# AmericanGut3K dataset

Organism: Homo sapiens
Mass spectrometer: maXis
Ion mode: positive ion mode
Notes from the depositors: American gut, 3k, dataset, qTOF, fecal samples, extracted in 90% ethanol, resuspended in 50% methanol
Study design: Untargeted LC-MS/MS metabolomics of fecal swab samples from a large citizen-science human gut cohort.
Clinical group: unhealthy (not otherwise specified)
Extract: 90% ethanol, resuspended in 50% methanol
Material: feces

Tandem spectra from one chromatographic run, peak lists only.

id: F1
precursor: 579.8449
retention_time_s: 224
m_z: [89.0584, 133.0853, 166.0887, 177.1110, 193.0458, 210.1162, 221.1368, 237.0784, 254.1438, 563.2700, 568.8489, 569.3532, 571.3295, 571.8336, 572.3406, 577.3686, 577.8746, 579.8442]
ab: [40, 58, 11, 33, 11, 16, 22, 10, 25, 12, 30, 18, 49, 41, 13, 15, 14, 100]

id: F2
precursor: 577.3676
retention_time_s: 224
m_z: [89.0601, 107.0728, 133.0858, 144.0764, 149.0274, 175.0966, 177.1116, 188.1006, 193.0493, 232.1302, 237.0748, 298.1695, 568.8565, 569.3597, 571.3364, 571.8384, 572.3417, 577.3625]
ab: [72, 17, 100, 18, 15, 18, 77, 15, 57, 31, 37, 15, 49, 34, 56, 21, 15, 18]

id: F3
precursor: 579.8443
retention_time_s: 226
m_z: [87.0418, 89.0582, 102.0670, 131.0716, 133.0857, 146.0926, 155.1008, 177.1153, 193.0498, 199.1239, 221.1404, 232.1290, 237.0741, 243.1542, 568.8474, 571.3269, 572.3334, 579.8425]
ab: [17, 68, 14, 10, 100, 10, 14, 69, 23, 26, 19, 14, 9, 14, 10, 10, 12, 18]

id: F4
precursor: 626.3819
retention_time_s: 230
m_z: [89.0596, 133.0846, 155.0990, 177.1127, 199.1277, 221.1382, 243.1513, 245.9383, 265.1669, 476.9930, 478.9875, 541.0004, 559.0191, 622.0211, 623.0318, 623.8762, 624.0316, 624.3831]
ab: [10, 14, 3, 16, 6, 7, 4, 6, 6, 3, 4, 3, 4, 5, 100, 3, 34, 3]

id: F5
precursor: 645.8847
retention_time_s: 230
m_z: [89.0605, 133.0851, 134.0922, 144.0751, 166.0917, 177.1136, 178.1168, 342.1928, 634.8967, 635.3917, 637.3737, 637.8649, 643.2620, 643.3854, 643.4189, 643.9103, 644.0108, 645.8840]
ab: [31, 64, 15, 13, 14, 67, 12, 16, 23, 19, 37, 15, 13, 17, 31, 29, 25, 100]

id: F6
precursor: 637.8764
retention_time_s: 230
m_z: [89.0590, 133.0842, 134.0856, 155.0989, 177.1111, 199.1236, 210.1196, 230.1528, 232.1301, 254.1369, 276.1678, 298.1734, 385.2598, 397.2379, 482.2920, 614.3427, 634.8900, 637.8692]
ab: [98, 100, 14, 15, 56, 15, 31, 19, 24, 22, 21, 17, 13, 16, 13, 15, 23, 16]

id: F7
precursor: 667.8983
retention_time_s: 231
m_z: [89.0547, 133.0890, 144.0773, 177.1134, 193.0474, 237.0752, 281.1043, 298.1791, 622.0360, 625.9838, 651.3383, 657.4168, 659.3854, 659.8913, 665.4211, 665.9275, 666.3442, 667.8930]
ab: [14, 13, 31, 20, 41, 42, 11, 13, 13, 11, 20, 18, 29, 37, 42, 17, 11, 100]

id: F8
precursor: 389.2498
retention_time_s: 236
m_z: [109.1033, 140.9863, 148.9360, 149.0083, 155.1048, 203.1807, 221.9501, 252.9467, 269.0684, 317.9015, 329.1639, 348.7408, 349.1021, 361.1713, 386.1149, 387.0881, 387.2380, 389.2522]
ab: [4, 3, 3, 4, 3, 5, 4, 4, 4, 3, 4, 5, 3, 3, 4, 4, 28, 100]

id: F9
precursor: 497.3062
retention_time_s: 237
m_z: [80.0546, 89.0593, 102.0692, 111.0748, 124.0812, 131.0695, 133.0843, 144.0791, 166.0909, 168.1035, 175.0879, 177.1109, 178.1130, 188.1040, 210.1192, 217.1073, 243.1411, 309.1652]
ab: [22, 100, 18, 16, 13, 13, 82, 25, 56, 14, 17, 50, 13, 26, 18, 14, 33, 15]

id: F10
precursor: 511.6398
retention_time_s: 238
m_z: [89.0575, 124.0784, 133.0859, 134.0917, 146.0936, 155.0982, 166.0927, 177.1124, 178.1129, 188.1004, 199.1291, 210.1175, 221.1342, 233.0657, 254.1416, 309.1910, 479.2770, 509.2968]
ab: [73, 23, 100, 19, 19, 26, 28, 67, 16, 16, 40, 16, 13, 12, 21, 14, 17, 12]

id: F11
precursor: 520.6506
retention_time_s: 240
m_z: [80.0546, 87.0423, 89.0590, 102.0686, 124.0800, 131.0714, 133.0858, 134.0892, 146.0924, 155.0999, 168.1052, 175.0970, 177.1117, 199.1241, 221.1390, 243.1518, 254.1438, 265.1650]
ab: [11, 9, 100, 14, 9, 8, 82, 9, 30, 30, 9, 7, 50, 19, 19, 12, 13, 9]

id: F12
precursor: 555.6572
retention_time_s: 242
m_z: [80.0548, 87.0421, 89.0598, 91.0788, 122.0616, 124.0813, 131.0693, 133.0855, 134.0716, 166.0963, 177.1108, 188.1047, 199.0882, 210.1151, 221.1350, 265.1630, 545.1696, 548.9777]
ab: [20, 13, 82, 16, 11, 19, 13, 100, 14, 38, 35, 27, 11, 18, 11, 19, 14, 13]

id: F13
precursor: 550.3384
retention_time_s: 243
m_z: [80.0548, 87.0428, 89.0588, 102.0644, 124.0821, 131.0688, 133.0853, 134.0889, 146.0943, 152.0596, 155.1046, 177.1135, 199.1264, 210.1139, 221.1370, 232.1261, 309.1921, 547.2878]
ab: [12, 16, 57, 15, 24, 10, 100, 15, 16, 15, 33, 97, 29, 18, 49, 14, 12, 13]

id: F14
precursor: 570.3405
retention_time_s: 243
m_z: [80.0539, 89.0599, 102.0671, 133.0851, 134.0908, 144.0746, 166.0938, 177.1096, 188.1043, 199.1259, 265.1596, 279.8318, 280.1560, 298.1692, 437.2326, 563.3370, 564.6721, 565.3223]
ab: [12, 59, 37, 100, 18, 17, 10, 45, 11, 38, 15, 10, 11, 13, 12, 18, 10, 17]

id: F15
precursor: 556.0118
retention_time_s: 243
m_z: [80.0524, 89.0586, 102.0645, 124.0811, 124.1349, 133.0872, 155.0998, 166.0902, 168.1075, 177.1114, 188.1130, 199.1258, 210.1219, 279.8497, 349.8923, 365.3946, 376.2059, 489.7227]
ab: [26, 52, 12, 12, 16, 100, 13, 33, 19, 29, 13, 21, 35, 12, 13, 17, 12, 11]

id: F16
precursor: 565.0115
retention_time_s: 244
m_z: [87.0417, 89.0592, 90.0636, 102.0674, 103.0399, 117.0893, 131.0718, 133.0855, 155.0993, 168.1113, 177.1113, 190.1252, 197.7956, 199.1283, 221.1408, 227.1497, 243.1191, 561.9698]
ab: [18, 100, 11, 18, 14, 10, 11, 100, 32, 11, 74, 19, 10, 33, 25, 11, 11, 11]

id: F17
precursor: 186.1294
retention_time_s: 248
m_z: [75.0239, 79.0186, 89.0403, 96.0403, 107.0494, 114.9700, 127.0939, 142.0785, 145.1042, 146.1007, 161.9667, 163.1139, 163.9405, 164.1211, 165.8141, 174.0750, 181.1270, 186.1282]
ab: [4, 8, 3, 3, 3, 3, 24, 4, 37, 4, 4, 100, 5, 6, 3, 8, 27, 15]

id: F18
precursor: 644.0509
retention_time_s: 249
m_z: [87.0437, 89.0633, 133.0872, 144.0784, 177.1094, 188.1035, 205.9672, 221.1292, 229.1362, 249.1379, 291.1955, 340.1125, 378.8691, 428.2500, 431.2574, 468.9973, 486.7659, 541.2653]
ab: [31, 47, 100, 22, 52, 36, 23, 46, 22, 21, 21, 22, 22, 20, 21, 29, 22, 25]

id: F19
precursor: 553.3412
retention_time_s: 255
m_z: [89.0606, 124.0818, 129.0219, 133.0866, 146.0937, 166.0870, 177.1088, 178.1164, 188.1025, 221.1345, 222.1388, 232.1273, 262.1260, 265.1676, 271.1605, 287.1747, 322.2533, 397.2497]
ab: [55, 28, 12, 100, 12, 33, 46, 23, 11, 31, 12, 16, 22, 18, 11, 13, 12, 16]

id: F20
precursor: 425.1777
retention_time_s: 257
m_z: [91.0508, 97.0511, 119.0857, 139.0507, 151.0940, 159.0081, 177.1087, 184.0634, 209.9751, 215.1179, 305.1390, 332.2186, 343.1786, 365.1776, 367.1687, 371.2623, 391.1920, 425.1799]
ab: [10, 11, 9, 8, 8, 8, 8, 9, 8, 11, 10, 9, 10, 12, 9, 7, 8, 100]

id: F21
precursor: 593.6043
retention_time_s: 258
m_z: [80.0530, 89.0585, 102.0687, 133.0855, 144.0746, 147.0958, 155.0971, 166.0907, 177.1132, 185.1092, 190.1187, 221.1370, 279.8263, 309.1916, 405.8797, 497.2693, 541.7621, 591.3474]
ab: [19, 58, 14, 100, 13, 14, 30, 21, 16, 12, 20, 25, 14, 19, 13, 13, 13, 15]

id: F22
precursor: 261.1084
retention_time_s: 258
m_z: [136.9291, 149.0031, 165.1214, 168.9744, 175.0190, 175.0661, 176.0625, 200.0987, 205.0649, 236.9931, 237.7388, 248.1284]
ab: [71, 71, 84, 58, 71, 42, 53, 100, 50, 95, 45, 97]

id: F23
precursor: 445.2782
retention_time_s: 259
m_z: [133.0677, 134.9961, 142.9393, 143.0036, 145.1285, 205.1588, 221.1230, 296.9113, 310.1614, 335.7043, 348.8322, 401.0803, 423.1486, 425.3144, 426.3152, 431.0632, 442.7067, 445.2746]
ab: [9, 9, 9, 7, 9, 7, 7, 6, 7, 9, 7, 6, 7, 6, 12, 7, 7, 100]

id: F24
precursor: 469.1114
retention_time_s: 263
m_z: [89.0616, 102.0661, 107.0676, 135.1186, 155.1004, 166.0878, 175.0844, 192.0936, 231.2090, 233.0692, 264.0841, 276.1505, 325.1720, 362.1134, 366.0107, 401.0900, 462.8232, 469.1114]
ab: [13, 9, 9, 10, 9, 10, 11, 10, 9, 9, 9, 24, 9, 10, 9, 9, 9, 100]

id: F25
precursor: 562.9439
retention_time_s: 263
m_z: [89.0592, 102.0691, 124.0798, 133.0849, 134.1008, 144.0748, 146.0900, 155.0985, 177.1141, 188.1021, 190.0975, 199.1244, 212.1345, 315.7061, 369.9566, 397.2385, 525.3033, 542.6452]
ab: [81, 36, 63, 100, 13, 33, 17, 42, 39, 22, 13, 47, 17, 14, 13, 14, 13, 16]

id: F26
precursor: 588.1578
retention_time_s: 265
m_z: [80.0537, 87.0414, 89.0589, 90.0631, 102.0679, 111.0710, 124.0800, 133.0855, 146.0937, 155.0989, 166.0887, 175.0989, 177.1117, 188.1012, 221.1360, 299.1368, 464.2198, 465.2283]
ab: [30, 12, 66, 14, 35, 12, 40, 100, 54, 18, 16, 12, 44, 14, 18, 11, 21, 15]

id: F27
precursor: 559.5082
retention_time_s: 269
m_z: [80.0552, 87.0420, 89.0597, 102.0660, 124.0807, 133.0874, 144.0775, 146.0946, 166.0901, 168.1068, 177.1118, 178.1171, 188.1057, 199.1246, 221.1347, 265.1640, 557.1604, 557.2622]
ab: [17, 13, 44, 27, 11, 100, 16, 35, 15, 16, 39, 14, 18, 14, 21, 14, 11, 11]

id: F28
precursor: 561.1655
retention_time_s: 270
m_z: [80.0529, 89.0593, 102.0669, 117.0910, 124.0809, 133.0855, 146.0940, 155.0979, 175.0986, 177.1129, 178.1113, 188.0997, 199.1243, 210.1104, 221.1436, 243.1495, 276.1567, 324.1921]
ab: [24, 100, 35, 9, 41, 91, 36, 37, 8, 68, 7, 22, 18, 11, 14, 15, 10, 7]

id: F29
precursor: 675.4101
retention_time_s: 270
m_z: [80.0545, 87.0414, 89.0590, 90.0638, 102.0683, 124.0799, 131.0684, 133.0858, 146.0974, 155.1014, 166.0944, 168.1084, 177.1133, 188.1049, 210.1169, 221.1414, 276.1588, 309.1880]
ab: [13, 26, 83, 13, 10, 20, 19, 100, 19, 18, 15, 17, 62, 20, 17, 37, 17, 20]

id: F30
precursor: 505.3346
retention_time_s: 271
m_z: [80.0390, 89.0587, 133.0859, 144.0822, 155.1039, 176.0854, 177.1135, 189.1317, 203.0580, 212.9429, 215.8778, 223.0290, 276.9516, 284.1304, 306.9602, 336.6857, 405.3233, 505.3352]
ab: [5, 8, 14, 6, 6, 5, 12, 6, 7, 5, 6, 5, 5, 5, 5, 6, 7, 100]

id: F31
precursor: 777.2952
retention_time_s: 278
m_z: [115.0783, 119.0828, 133.0872, 146.0928, 175.0395, 264.1460, 271.1248, 340.8957, 386.0943, 406.7534, 478.0175, 619.1299, 619.8602, 696.2540, 722.1290, 740.0030, 756.3166, 777.2946]
ab: [12, 11, 12, 9, 9, 11, 11, 9, 12, 12, 11, 10, 12, 11, 14, 12, 15, 100]

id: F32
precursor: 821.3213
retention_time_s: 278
m_z: [133.0830, 150.0209, 166.0903, 170.0484, 243.1420, 257.1657, 274.9795, 385.0960, 386.0912, 429.1097, 464.2611, 485.3003, 739.4510, 755.8999, 784.3094, 800.3523, 818.4286, 821.3184]
ab: [5, 4, 10, 4, 4, 6, 5, 8, 18, 4, 4, 5, 5, 5, 5, 6, 5, 100]

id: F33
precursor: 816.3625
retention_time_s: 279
m_z: [89.0606, 95.0882, 124.0823, 133.0876, 178.1205, 193.0517, 212.0962, 250.1426, 299.0689, 359.0772, 385.0935, 386.0886, 429.1156, 511.7316, 598.2667, 630.9449, 814.7793, 816.3658]
ab: [75, 21, 20, 22, 21, 25, 21, 19, 22, 43, 100, 22, 56, 20, 24, 21, 25, 54]

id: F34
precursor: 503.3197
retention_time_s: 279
m_z: [80.0586, 133.0870, 146.0975, 155.0942, 164.0694, 250.1801, 251.1763, 253.1567, 254.1443, 261.1472, 282.0035, 286.1598, 302.0928, 321.1751, 429.5254, 459.2753, 500.2567, 503.3222]
ab: [15, 9, 12, 9, 7, 8, 8, 7, 9, 12, 8, 8, 8, 8, 8, 7, 12, 100]

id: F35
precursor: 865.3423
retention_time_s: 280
m_z: [218.0073, 223.0228, 321.0017, 343.0766, 385.1017, 386.0962, 430.1207, 507.2687, 635.0137, 637.5939, 667.3108, 687.3371, 724.9806, 779.3708, 861.3782, 862.3943, 863.4656, 865.3411]
ab: [7, 7, 7, 8, 7, 12, 6, 8, 6, 7, 5, 6, 5, 10, 7, 9, 9, 100]

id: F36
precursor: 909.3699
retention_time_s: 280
m_z: [89.0489, 121.1000, 148.9605, 175.1449, 199.1205, 279.1584, 385.0987, 417.0132, 513.2689, 590.2701, 608.3893, 711.4136, 739.2469, 832.3105, 848.3600, 888.3718, 906.4085, 909.3716]
ab: [7, 8, 8, 10, 7, 11, 9, 7, 7, 7, 8, 8, 7, 8, 7, 8, 9, 100]

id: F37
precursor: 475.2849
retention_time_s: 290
m_z: [90.0585, 98.1020, 158.1062, 171.1150, 221.1535, 233.1545, 265.0012, 279.0165, 351.2546, 373.0944, 377.0215, 381.0212, 400.8729, 403.8766, 430.2864, 431.0100, 448.5322, 450.9913]
ab: [70, 63, 67, 72, 63, 81, 63, 63, 86, 81, 65, 100, 79, 86, 72, 65, 65, 74]

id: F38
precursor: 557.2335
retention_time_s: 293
m_z: [83.9566, 117.0862, 131.0692, 164.9220, 166.0904, 233.1685, 363.0967, 429.1894, 441.3046, 456.3077, 535.2090, 541.3819, 554.3135, 554.3415, 554.8061, 555.2449, 555.3004, 557.2395]
ab: [10, 24, 11, 9, 9, 28, 9, 11, 12, 12, 15, 19, 22, 15, 22, 20, 16, 100]

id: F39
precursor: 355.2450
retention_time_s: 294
m_z: [95.0832, 105.0678, 121.0976, 122.0667, 133.0311, 148.0764, 171.0194, 181.1223, 187.1457, 196.0853, 209.1077, 254.9999, 311.1682, 331.0189, 335.1889, 341.0022, 353.1998, 355.2495]
ab: [8, 8, 10, 7, 14, 8, 8, 9, 8, 9, 8, 8, 10, 11, 9, 10, 15, 100]

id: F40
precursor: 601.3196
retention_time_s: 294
m_z: [95.0483, 149.0580, 167.9363, 177.1161, 188.1026, 189.0465, 199.1214, 200.0359, 210.1110, 245.0708, 245.1302, 273.1309, 284.9394, 561.9366, 566.3248, 576.8795, 599.3024, 601.3187]
ab: [7, 8, 8, 8, 9, 8, 9, 8, 13, 9, 13, 9, 7, 8, 7, 9, 13, 100]

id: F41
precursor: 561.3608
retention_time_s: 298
m_z: [87.0441, 102.0678, 113.0543, 147.0642, 147.1144, 177.1126, 179.1413, 207.7904, 269.1327, 312.2160, 358.7721, 387.1423, 393.0958, 447.6818, 486.2458, 492.9780, 539.0678, 561.3622]
ab: [8, 9, 6, 6, 9, 9, 6, 11, 6, 6, 7, 6, 9, 13, 7, 6, 8, 100]

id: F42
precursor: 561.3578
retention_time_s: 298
m_z: [79.0532, 89.0630, 115.9985, 185.1381, 247.1743, 254.1252, 276.1260, 326.0668, 337.1208, 388.2182, 407.1570, 433.0984, 473.8571, 511.1594, 519.0806, 554.5214, 559.3721, 561.3593]
ab: [7, 5, 5, 5, 5, 5, 5, 5, 5, 5, 6, 5, 5, 5, 5, 6, 6, 100]

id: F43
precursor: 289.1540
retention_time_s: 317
m_z: [116.0723, 119.0845, 144.0844, 155.9840, 205.0916, 230.1866, 242.2389, 243.2516, 261.0550, 271.2916, 282.8880, 287.1369, 289.1568]
ab: [8, 5, 4, 6, 5, 6, 17, 7, 5, 5, 4, 5, 100]

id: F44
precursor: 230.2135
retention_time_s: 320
m_z: [85.0981, 139.0767, 202.2198, 203.2231, 203.9486, 209.1225, 212.2019, 212.2366, 213.2087, 230.2129]
ab: [8, 10, 32, 6, 7, 6, 27, 7, 8, 100]

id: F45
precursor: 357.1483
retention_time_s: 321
m_z: [99.0611, 129.0711, 179.0894, 231.0504, 283.1618, 284.1124, 289.0863, 314.1722, 315.1760, 333.1847, 334.1948, 335.8452, 336.1717, 337.2322, 339.2226, 355.1881, 355.2682, 357.1469]
ab: [6, 4, 4, 5, 4, 12, 4, 9, 5, 4, 6, 4, 4, 4, 4, 4, 4, 100]

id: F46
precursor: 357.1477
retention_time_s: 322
m_z: [96.0890, 185.0608, 199.0779, 200.1326, 227.1569, 236.9704, 246.0932, 247.1708, 259.1503, 275.0702, 288.2027, 298.1948, 323.3242, 332.2013, 333.2961, 341.2445, 355.2604, 357.1481]
ab: [7, 7, 8, 7, 10, 6, 8, 11, 7, 8, 6, 9, 9, 8, 7, 10, 6, 100]

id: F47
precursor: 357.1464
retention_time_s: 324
m_z: [84.0806, 123.1108, 144.0838, 157.0999, 173.0634, 178.9721, 183.0852, 187.0167, 210.1348, 239.1529, 267.2609, 314.1557, 321.2269, 341.2567, 353.9898, 355.2434, 357.1457]
ab: [6, 8, 6, 7, 5, 5, 5, 7, 4, 5, 7, 5, 7, 7, 11, 17, 100]

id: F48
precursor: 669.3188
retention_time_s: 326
m_z: [133.0896, 292.1863, 298.9967, 341.1638, 357.1447, 358.1490, 363.6994, 369.1394, 375.1483, 465.2619, 484.2845, 510.7641, 514.9040, 608.2542, 622.0208, 656.8420, 667.5476, 669.3105]
ab: [8, 6, 6, 6, 100, 19, 7, 5, 9, 6, 7, 8, 7, 5, 7, 10, 5, 15]

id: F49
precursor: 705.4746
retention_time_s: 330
m_z: [163.1006, 163.1486, 184.0739, 189.1662, 195.1378, 215.1725, 235.1694, 243.1770, 247.1708, 321.2590, 339.2722, 357.2273, 357.2775, 358.2809, 359.2859, 375.2922, 376.2946, 703.5721]
ab: [5, 5, 24, 9, 8, 9, 8, 5, 5, 8, 6, 5, 100, 36, 7, 12, 7, 6]

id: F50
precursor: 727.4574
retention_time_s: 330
m_z: [133.0869, 141.0759, 239.1162, 247.1713, 313.1562, 329.1844, 357.2787, 358.2821, 408.2404, 413.2598, 415.2822, 416.2859, 417.2900, 433.2938, 434.2906, 665.3169, 724.3097, 725.3304]
ab: [3, 3, 3, 3, 3, 3, 3, 6, 3, 3, 100, 35, 3, 13, 3, 3, 6, 4]

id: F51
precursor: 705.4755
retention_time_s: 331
m_z: [102.0652, 145.1010, 149.1339, 163.1459, 184.0745, 195.1362, 215.1818, 221.1555, 247.1691, 249.1866, 321.2509, 339.2734, 357.2786, 358.2824, 359.2857, 373.2786, 375.2884, 703.5673]
ab: [3, 4, 5, 4, 15, 3, 5, 4, 5, 3, 4, 6, 100, 21, 5, 4, 9, 6]

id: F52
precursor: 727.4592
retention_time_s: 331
m_z: [223.1540, 241.2018, 337.1047, 358.2776, 410.3371, 413.2611, 415.2826, 416.2315, 416.2917, 425.2376, 433.2906, 540.7885, 641.9119, 667.3050, 723.2769, 724.3018, 724.5018, 725.3426]
ab: [3, 4, 3, 4, 3, 11, 100, 3, 28, 3, 18, 3, 4, 3, 3, 3, 3, 10]

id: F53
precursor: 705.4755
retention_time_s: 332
m_z: [159.1163, 161.1345, 184.0730, 203.1421, 215.1815, 225.1635, 229.1956, 247.1716, 286.1913, 337.2595, 355.2623, 357.1416, 357.2787, 358.2831, 373.2701, 374.2653, 375.2869, 405.1577]
ab: [8, 12, 10, 7, 10, 9, 8, 9, 9, 13, 29, 9, 100, 58, 22, 12, 17, 8]

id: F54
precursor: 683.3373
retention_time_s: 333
m_z: [133.0888, 177.1121, 247.1671, 352.2003, 353.1870, 357.1476, 358.1493, 371.1596, 372.1664, 430.6722, 508.4966, 524.3019, 561.2653, 644.0223, 675.2877, 680.4501, 681.3051, 683.3350]
ab: [16, 16, 10, 17, 10, 100, 12, 53, 26, 11, 11, 12, 13, 10, 13, 18, 41, 32]

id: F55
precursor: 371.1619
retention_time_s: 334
m_z: [95.0852, 112.0911, 122.1046, 128.0611, 133.0894, 159.1179, 161.0944, 198.9615, 222.9602, 229.0990, 256.2200, 318.1895, 329.1248, 329.1849, 337.2623, 355.2646, 369.1472, 371.1638]
ab: [13, 10, 10, 7, 7, 7, 7, 6, 7, 6, 10, 9, 6, 10, 10, 13, 7, 100]

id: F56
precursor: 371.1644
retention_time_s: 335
m_z: [95.0024, 97.1020, 133.0976, 159.1163, 174.1358, 193.1949, 199.1479, 241.1986, 242.0997, 266.1944, 295.2218, 309.1849, 337.1677, 349.1058, 355.2665, 369.3969, 371.1634]
ab: [6, 12, 6, 6, 6, 9, 8, 13, 11, 6, 9, 5, 7, 7, 16, 6, 100]

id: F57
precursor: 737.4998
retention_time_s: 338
m_z: [117.0925, 121.0996, 211.0358, 276.1607, 276.8134, 314.1458, 343.2758, 347.1234, 402.2684, 679.7375, 693.3885, 717.3207, 730.5237, 732.3940, 732.4498, 734.4244, 735.3234, 737.5073]
ab: [7, 11, 8, 12, 6, 7, 9, 7, 7, 7, 6, 7, 7, 7, 8, 7, 10, 100]

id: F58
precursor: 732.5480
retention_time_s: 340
m_z: [117.0923, 148.1313, 155.0588, 162.0201, 175.1395, 184.0717, 191.7772, 233.1758, 297.1996, 325.3063, 327.2380, 357.1436, 485.2392, 516.1337, 613.3354, 615.6771, 730.4771, 732.5499]
ab: [35, 22, 23, 22, 19, 26, 30, 42, 21, 20, 19, 20, 19, 19, 19, 24, 22, 100]

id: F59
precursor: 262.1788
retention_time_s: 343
m_z: [124.0724, 133.1014, 146.0625, 161.0836, 172.9503, 173.0859, 175.0606, 176.0631, 229.1417, 230.1453, 244.1345, 244.1694, 245.1733, 251.1854, 259.2360, 260.1743, 262.1828]
ab: [4, 4, 5, 4, 6, 6, 4, 6, 21, 5, 5, 52, 7, 6, 4, 4, 100]

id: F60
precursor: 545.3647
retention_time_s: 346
m_z: [97.1006, 174.9805, 175.0773, 199.1714, 205.1500, 210.1128, 216.8877, 226.1005, 243.1468, 257.0450, 285.0172, 370.0376, 429.2771, 485.2796, 512.8190, 542.2460, 542.2784, 545.3697]
ab: [8, 7, 7, 11, 8, 11, 6, 7, 9, 10, 6, 7, 6, 10, 8, 6, 6, 100]
